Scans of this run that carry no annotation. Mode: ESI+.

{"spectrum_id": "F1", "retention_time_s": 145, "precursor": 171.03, "MZ": [78.997, 97.008, 102.013, 120.024, 130.008, 148.019], "h": [0.09, 0.79, 0.03, 0.46, 0.56, 1.00]}

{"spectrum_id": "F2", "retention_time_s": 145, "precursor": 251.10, "MZ": [88.039, 146.060, 178.971, 194.966, 222.961, 240.972], "h": [0.04, 0.21, 0.29, 0.05, 1.00, 0.24]}

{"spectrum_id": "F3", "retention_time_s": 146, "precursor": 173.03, "MZ": [97.008, 99.003, 122.019, 132.004, 150.014, 173.030], "h": [0.03, 0.11, 0.65, 0.19, 1.00, 0.02]}

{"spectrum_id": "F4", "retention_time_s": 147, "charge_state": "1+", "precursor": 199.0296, "MZ": [78.997, 97.008, 106.992, 125.003, 148.019, 158.003, 176.014], "h": [0.04, 0.18, 0.42, 1.00, 0.02, 0.44, 0.29]}

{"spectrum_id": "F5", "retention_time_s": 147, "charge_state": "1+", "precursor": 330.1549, "MZ": [107.086, 108.081, 112.040, 121.101, 152.071, 161.096, 174.128, 175.112, 192.102, 198.076, 200.092, 202.123, 203.107, 217.119, 220.134, 230.118, 248.128, 266.139, 276.123, 294.134, 312.144, 330.152], "h": [0.06, 0.06, 0.07, 0.06, 0.10, 0.06, 0.06, 0.07, 0.07, 0.06, 0.18, 0.33, 0.09, 0.06, 0.25, 0.15, 0.74, 0.80, 0.20, 0.51, 1.00, 0.42]}

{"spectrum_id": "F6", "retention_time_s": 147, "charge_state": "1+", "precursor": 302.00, "MZ": [86.097, 176.071, 177.079, 185.165, 199.181, 213.161, 228.986, 253.982, 255.997, 302.002], "h": [0.16, 0.07, 0.05, 0.07, 0.03, 0.02, 0.02, 0.07, 1.00, 0.31]}

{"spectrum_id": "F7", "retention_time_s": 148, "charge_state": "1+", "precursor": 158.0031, "MZ": [78.997, 97.008, 106.992, 125.002, 158.003], "h": [0.13, 0.43, 0.56, 1.00, 0.02]}

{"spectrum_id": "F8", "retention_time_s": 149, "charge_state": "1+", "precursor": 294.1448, "MZ": [83.061, 84.045, 86.097, 101.071, 120.081, 129.103, 166.087, 186.092, 221.118, 230.131, 231.113, 232.097, 249.124, 259.109, 273.934, 276.086, 276.135, 276.160, 277.119], "h": [0.49, 0.32, 0.02, 0.08, 0.75, 0.02, 0.56, 0.08, 0.04, 0.12, 0.41, 0.05, 0.04, 0.06, 0.02, 0.03, 1.00, 0.06, 0.38]}

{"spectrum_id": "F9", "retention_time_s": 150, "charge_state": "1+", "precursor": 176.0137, "MZ": [78.997, 97.008, 106.992, 125.003, 130.008, 148.019, 158.003, 176.013], "h": [0.05, 0.27, 0.41, 1.00, 0.02, 0.04, 0.24, 0.14]}

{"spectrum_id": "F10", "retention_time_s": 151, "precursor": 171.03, "MZ": [78.997, 97.008, 102.013, 120.024, 130.008, 148.019], "h": [0.10, 0.79, 0.03, 0.46, 0.58, 1.00]}

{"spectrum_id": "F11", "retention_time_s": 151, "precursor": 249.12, "MZ": [127.076, 184.938, 184.969, 189.104, 202.948, 203.120, 230.995, 231.113, 231.150, 233.982, 249.124], "h": [0.69, 0.01, 0.04, 0.02, 0.02, 0.02, 0.02, 0.09, 0.12, 0.07, 1.00]}

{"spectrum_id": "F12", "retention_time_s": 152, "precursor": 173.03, "MZ": [97.008, 99.003, 122.019, 132.004, 149.941, 150.014, 173.029], "h": [0.03, 0.11, 0.64, 0.20, 0.04, 1.00, 0.02]}

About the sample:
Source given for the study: Pseudonitzschia
Instrument: Q-Exactive
Setting: coastal seawater site
Material: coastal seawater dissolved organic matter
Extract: unfiltered
Study: Pseudonitzschia Metabolomes
Accession: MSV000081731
